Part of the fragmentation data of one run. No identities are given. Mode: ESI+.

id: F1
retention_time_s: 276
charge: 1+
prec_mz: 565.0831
moz: [89.0602, 116.9681, 118.9838, 195.0359, 268.9497, 310.9958, 329.0069, 371.0538]
intensity: [93, 656, 42, 999, 76, 56, 78, 659]

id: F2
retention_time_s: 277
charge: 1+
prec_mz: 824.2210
moz: [70.0222, 498.1498, 499.1555, 557.1631, 571.1785, 630.1916, 631.1940, 824.2194]
intensity: [45, 166, 40, 219, 209, 999, 186, 45]

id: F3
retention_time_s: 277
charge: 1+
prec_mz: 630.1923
moz: [70.0221, 92.0224, 100.1125, 116.9684, 497.1422, 498.1501, 499.1541, 557.1624, 558.1644, 571.1788, 572.1803, 630.1918]
intensity: [44, 25, 60, 26, 23, 382, 77, 276, 36, 232, 31, 999]

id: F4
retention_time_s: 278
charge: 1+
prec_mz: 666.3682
moz: [69.0352, 83.0497, 184.0731, 433.1536, 565.2468, 621.3095, 622.3120, 666.3704]
intensity: [44, 101, 45, 165, 125, 999, 155, 43]

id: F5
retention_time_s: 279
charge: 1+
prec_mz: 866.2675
moz: [498.1492, 499.1523, 557.1627, 571.1794, 630.1921, 631.1934, 866.2640]
intensity: [148, 44, 294, 217, 999, 150, 53]

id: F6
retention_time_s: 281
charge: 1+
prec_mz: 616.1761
moz: [89.0599, 92.0233, 116.9680, 133.0844, 195.0368, 219.1189, 292.2029, 369.7684, 422.2614, 429.7375, 498.1484, 557.1620, 558.1620, 616.1758]
intensity: [26, 74, 27, 18, 38, 19, 19, 18, 20, 19, 314, 435, 68, 999]

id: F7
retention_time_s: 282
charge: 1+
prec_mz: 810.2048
moz: [184.0728, 498.1491, 557.1625, 558.1671, 616.1761, 617.1808, 810.2015]
intensity: [112, 143, 442, 73, 999, 145, 42]

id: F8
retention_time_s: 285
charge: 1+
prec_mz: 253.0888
moz: [59.0612, 81.0703, 92.0201, 108.9268, 116.9681, 126.9370, 132.9629, 150.9556, 168.9839, 193.0028, 195.0361]
intensity: [999, 59, 71, 364, 577, 73, 113, 58, 274, 62, 472]

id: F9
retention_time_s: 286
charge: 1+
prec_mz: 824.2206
moz: [70.0222, 498.1501, 557.1626, 571.1780, 630.1917, 631.1948]
intensity: [44, 145, 201, 144, 999, 145]

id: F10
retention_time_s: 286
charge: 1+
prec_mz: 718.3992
moz: [86.0969, 124.9999, 184.0731, 524.3709]
intensity: [126, 66, 999, 246]

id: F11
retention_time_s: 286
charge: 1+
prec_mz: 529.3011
moz: [57.0706, 71.0862, 85.1017, 129.0546, 184.0735, 185.0770, 186.0781, 249.0842, 475.3157, 493.3244, 494.3286, 529.3008]
intensity: [56, 104, 49, 45, 48, 43, 47, 51, 80, 924, 102, 999]

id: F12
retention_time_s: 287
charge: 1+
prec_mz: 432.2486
moz: [89.0601, 116.9681, 133.0856, 195.0356, 237.0820, 396.2715, 397.2740, 432.2481]
intensity: [26, 39, 20, 42, 25, 491, 40, 999]

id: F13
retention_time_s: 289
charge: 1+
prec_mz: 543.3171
moz: [58.0658, 92.0222, 128.0706, 249.0840, 267.0949, 457.3019, 459.3188, 475.3134, 477.3299, 489.3290, 490.3317, 507.3398, 508.3431, 543.3161]
intensity: [20, 37, 96, 120, 21, 56, 24, 83, 29, 223, 23, 469, 46, 999]

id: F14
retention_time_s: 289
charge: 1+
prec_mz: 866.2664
moz: [498.1486, 557.1620, 571.1729, 630.1918, 631.1912]
intensity: [171, 239, 193, 999, 114]

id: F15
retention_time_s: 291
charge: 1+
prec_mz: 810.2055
moz: [92.0238, 184.0734, 498.1488, 557.1630, 558.1651, 616.1761, 617.1773]
intensity: [58, 149, 145, 359, 60, 999, 119]

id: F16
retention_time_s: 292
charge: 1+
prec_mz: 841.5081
moz: [396.2711, 397.2729, 432.2482, 433.2491]
intensity: [506, 40, 999, 111]

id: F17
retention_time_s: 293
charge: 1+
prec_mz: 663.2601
moz: [59.0611, 105.0791, 116.9679, 146.1657, 147.1159, 164.9789, 195.0355, 217.0172, 238.9991, 293.1173, 308.1393, 327.0777, 383.1369, 384.2750, 439.2017, 495.2644, 517.2335, 541.2397, 545.2355, 551.3247, 552.8436, 559.2456, 569.2299, 587.2431, 588.2539, 607.3876, 619.2689, 663.2595]
intensity: [86, 79, 443, 76, 85, 72, 560, 122, 95, 104, 95, 373, 522, 79, 615, 748, 255, 162, 98, 359, 88, 514, 152, 999, 207, 433, 444, 779]

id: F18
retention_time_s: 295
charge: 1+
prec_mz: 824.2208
moz: [70.0222, 498.1499, 499.1523, 557.1619, 571.1791, 630.1914, 631.1944, 824.2147]
intensity: [45, 153, 45, 205, 192, 999, 146, 46]

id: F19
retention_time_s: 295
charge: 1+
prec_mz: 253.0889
moz: [59.0612, 108.9267, 116.9681, 126.9371, 132.9629, 150.9554, 168.9838, 195.0359]
intensity: [999, 420, 565, 62, 171, 61, 270, 436]

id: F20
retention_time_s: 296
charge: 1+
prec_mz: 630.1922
moz: [55.9394, 70.0187, 70.0220, 74.9482, 87.9085, 89.0605, 92.0196, 96.0558, 104.1073, 105.1108, 116.9685, 195.0360, 203.0078, 210.8203, 414.0170, 452.0312, 487.2800, 498.1493, 499.1556, 527.2029, 546.3503, 557.1626, 571.1778, 572.1804, 630.1928]
intensity: [15, 20, 42, 17, 17, 23, 88, 17, 359, 37, 142, 199, 22, 19, 20, 19, 25, 362, 42, 26, 33, 335, 220, 31, 999]

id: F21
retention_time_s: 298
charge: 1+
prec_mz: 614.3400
moz: [86.0972, 92.0222, 104.1073, 146.9817, 341.3035, 465.2383, 487.2792, 488.2857, 546.3522, 547.3546]
intensity: [224, 122, 999, 199, 108, 76, 605, 53, 840, 149]

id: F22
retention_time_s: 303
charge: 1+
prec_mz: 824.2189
moz: [70.0220, 92.0230, 498.1521, 557.1646, 571.1776, 630.1914, 631.1946]
intensity: [45, 88, 162, 178, 192, 999, 141]

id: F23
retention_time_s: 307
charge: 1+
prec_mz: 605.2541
moz: [92.0195, 92.0243, 104.1075, 217.0177, 291.1112, 294.1254, 295.1326, 399.2655, 411.0459, 487.2792, 531.2490, 535.2520, 546.3553, 559.2448, 563.2384, 587.2408, 605.2493]
intensity: [55, 41, 226, 999, 43, 73, 67, 41, 57, 60, 48, 73, 46, 47, 54, 146, 971]

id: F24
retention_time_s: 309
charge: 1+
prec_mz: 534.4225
moz: [116.9681, 134.9785, 152.9890, 195.0360, 237.0827, 298.3466, 299.3500]
intensity: [842, 103, 42, 999, 911, 376, 52]

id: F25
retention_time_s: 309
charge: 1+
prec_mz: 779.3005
moz: [116.9681, 195.0361, 298.3469, 299.1386, 300.1417]
intensity: [181, 246, 54, 999, 51]

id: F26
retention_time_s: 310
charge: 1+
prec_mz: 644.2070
moz: [59.0611, 72.8909, 73.0291, 101.9019, 195.0360, 263.9725, 299.1374, 300.1431, 498.1463, 499.1544, 564.9215, 571.1788, 572.1813, 644.2083]
intensity: [148, 25, 49, 24, 98, 28, 296, 52, 336, 96, 29, 580, 83, 999]

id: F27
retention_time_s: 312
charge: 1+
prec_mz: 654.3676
moz: [57.0707, 143.0857, 147.1166, 165.0310, 173.0363, 195.0364, 241.0628, 297.1248, 337.0231, 353.1874, 525.2147, 581.2704, 582.2720, 637.3428, 638.3386]
intensity: [125, 42, 54, 819, 85, 41, 170, 191, 91, 558, 115, 264, 41, 999, 150]

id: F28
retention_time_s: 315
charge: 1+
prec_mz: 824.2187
moz: [92.0209, 498.1485, 557.1623, 571.1808, 630.1918, 631.1974]
intensity: [107, 164, 200, 194, 999, 187]

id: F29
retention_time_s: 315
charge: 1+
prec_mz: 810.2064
moz: [92.0192, 92.0249, 184.0733, 498.1481, 557.1614, 616.1764, 617.1784]
intensity: [90, 47, 203, 104, 400, 999, 151]

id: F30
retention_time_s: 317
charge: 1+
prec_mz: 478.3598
moz: [59.0612, 116.9681, 195.0359, 284.3306]
intensity: [47, 600, 999, 198]

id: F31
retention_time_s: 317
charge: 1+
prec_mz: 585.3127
moz: [116.9681, 195.0359, 299.1386, 540.3812, 541.3882]
intensity: [667, 999, 441, 69, 50]

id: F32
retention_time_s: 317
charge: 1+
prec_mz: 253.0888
moz: [59.0611, 108.9267, 116.9681, 126.9371, 132.9628, 150.9554, 168.9839, 193.0022, 195.0360]
intensity: [999, 372, 468, 55, 105, 55, 246, 48, 423]

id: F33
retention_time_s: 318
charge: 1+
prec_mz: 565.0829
moz: [89.0602, 116.9681, 118.9840, 184.8561, 195.0360, 268.9494, 310.9962, 329.0074, 371.0540]
intensity: [96, 581, 40, 40, 999, 70, 72, 82, 661]

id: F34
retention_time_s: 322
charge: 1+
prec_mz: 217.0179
moz: [63.0593, 80.9484, 92.0187, 92.0236, 156.1381, 183.1157, 200.8129, 217.0176]
intensity: [24, 181, 31, 107, 35, 25, 27, 999]

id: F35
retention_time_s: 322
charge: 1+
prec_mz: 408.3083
moz: [81.0191, 89.0601, 94.0267, 95.0345, 108.0421, 122.0576, 136.0735, 150.0888, 164.1045, 178.1200, 192.1356, 206.1511, 220.1672, 221.1746, 222.1799, 248.1615, 250.1773, 251.1808, 266.1721, 362.3008, 391.3418, 406.2929]
intensity: [999, 82, 392, 52, 90, 65, 85, 128, 104, 159, 95, 117, 65, 726, 69, 56, 948, 65, 300, 83, 46, 72]

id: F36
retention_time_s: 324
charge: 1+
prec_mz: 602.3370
moz: [81.0191, 94.0267, 122.0577, 136.0733, 146.0920, 164.1044, 178.1199, 192.1355, 206.1509, 217.0179, 220.1672, 221.1748, 222.1814, 249.1689, 250.1774, 251.1814, 266.1719, 292.2021, 362.3026, 406.2931, 408.3094]
intensity: [792, 263, 42, 74, 156, 73, 114, 71, 40, 999, 42, 976, 91, 80, 991, 96, 381, 92, 239, 131, 145]

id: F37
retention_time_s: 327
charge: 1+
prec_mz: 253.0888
moz: [59.0612, 92.0216, 108.9268, 116.9681, 126.9372, 132.9626, 168.9838, 195.0360]
intensity: [999, 56, 348, 539, 53, 97, 241, 477]

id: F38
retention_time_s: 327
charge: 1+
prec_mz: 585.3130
moz: [116.9681, 195.0360, 299.1388]
intensity: [739, 999, 330]

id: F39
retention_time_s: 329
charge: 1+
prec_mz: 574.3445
moz: [116.9681, 195.0360, 556.3409]
intensity: [664, 999, 42]

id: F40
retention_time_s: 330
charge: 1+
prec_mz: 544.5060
moz: [58.0659, 140.1432, 209.1505, 293.2445, 319.2601, 348.2874, 405.3701, 431.3853, 432.3805, 433.3837, 509.3561, 544.5057]
intensity: [366, 230, 35, 101, 60, 29, 66, 40, 154, 17, 33, 999]

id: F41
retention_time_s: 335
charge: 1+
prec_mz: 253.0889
moz: [59.0612, 108.9268, 116.9681, 126.9370, 132.9631, 168.9838, 195.0361]
intensity: [999, 348, 470, 53, 89, 252, 460]

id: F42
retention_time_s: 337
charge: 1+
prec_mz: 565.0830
moz: [89.0602, 116.9681, 195.0359, 268.9496, 310.9966, 329.0073, 371.0539]
intensity: [73, 577, 999, 60, 62, 96, 787]

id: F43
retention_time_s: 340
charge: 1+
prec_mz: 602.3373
moz: [81.0191, 94.0267, 136.0738, 146.0921, 150.0888, 178.1198, 184.0735, 206.1517, 217.0177, 220.1667, 221.1747, 250.1773, 266.1717, 362.3033]
intensity: [377, 145, 57, 78, 57, 58, 75, 75, 999, 97, 565, 530, 241, 71]

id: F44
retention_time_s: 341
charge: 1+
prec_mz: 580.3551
moz: [58.0659, 116.9681, 140.1433, 195.0359]
intensity: [114, 652, 68, 999]

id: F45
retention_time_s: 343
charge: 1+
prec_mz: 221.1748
moz: [58.0658, 81.0191, 90.9770, 94.0268, 95.0345, 108.0421, 118.9835, 119.0491, 136.0732, 150.0888, 164.1052, 178.1207]
intensity: [90, 999, 93, 500, 70, 125, 163, 65, 84, 80, 41, 148]

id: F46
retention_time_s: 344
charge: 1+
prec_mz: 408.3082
moz: [81.0191, 94.0267, 95.0346, 108.0422, 122.0578, 136.0734, 150.0884, 164.1045, 178.1201, 192.1359, 206.1515, 220.1672, 221.1746, 222.1792, 250.1774, 251.1807, 266.1726, 362.3015]
intensity: [999, 379, 70, 105, 70, 76, 121, 101, 130, 73, 140, 72, 763, 60, 853, 61, 189, 79]

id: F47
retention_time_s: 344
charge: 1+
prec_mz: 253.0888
moz: [59.0611, 108.9267, 116.9681, 168.9836, 195.0359]
intensity: [999, 71, 369, 49, 438]

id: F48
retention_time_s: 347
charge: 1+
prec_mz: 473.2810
moz: [57.0707, 59.0611, 67.0550, 92.0195, 109.1014, 116.9680, 119.0857, 195.0359, 237.0825, 239.1610, 250.0622, 251.0460, 263.0461, 305.0930, 306.1259, 307.1094, 319.1089, 361.1555, 362.1893, 417.2180, 418.2486]
intensity: [249, 158, 54, 43, 41, 143, 45, 134, 109, 137, 270, 247, 713, 624, 250, 107, 107, 606, 449, 999, 170]

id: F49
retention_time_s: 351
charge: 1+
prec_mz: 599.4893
moz: [57.0706, 125.0712, 126.0547, 208.1442, 209.1283, 218.1288, 292.2015, 293.2042, 470.3746, 536.4195, 554.4312, 555.4317, 599.4897]
intensity: [152, 64, 48, 159, 215, 131, 999, 42, 180, 50, 700, 97, 242]

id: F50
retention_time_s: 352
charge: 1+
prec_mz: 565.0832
moz: [89.0601, 116.9681, 195.0359, 268.9491, 310.9960, 329.0071, 370.4328, 371.0539]
intensity: [67, 635, 999, 67, 44, 82, 61, 661]

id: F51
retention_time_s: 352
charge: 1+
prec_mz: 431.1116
moz: [57.0705, 67.0550, 69.0706, 92.0200, 95.0858, 98.0969, 104.0166, 109.1010, 116.9680, 120.0806, 134.9783, 166.0862, 174.1485, 195.0358, 237.0825, 297.2784, 298.2825]
intensity: [77, 46, 53, 58, 47, 44, 42, 46, 999, 248, 121, 174, 133, 922, 945, 247, 50]

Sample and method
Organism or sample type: Homo sapiens
Acquired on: Q-Exactive MS
Study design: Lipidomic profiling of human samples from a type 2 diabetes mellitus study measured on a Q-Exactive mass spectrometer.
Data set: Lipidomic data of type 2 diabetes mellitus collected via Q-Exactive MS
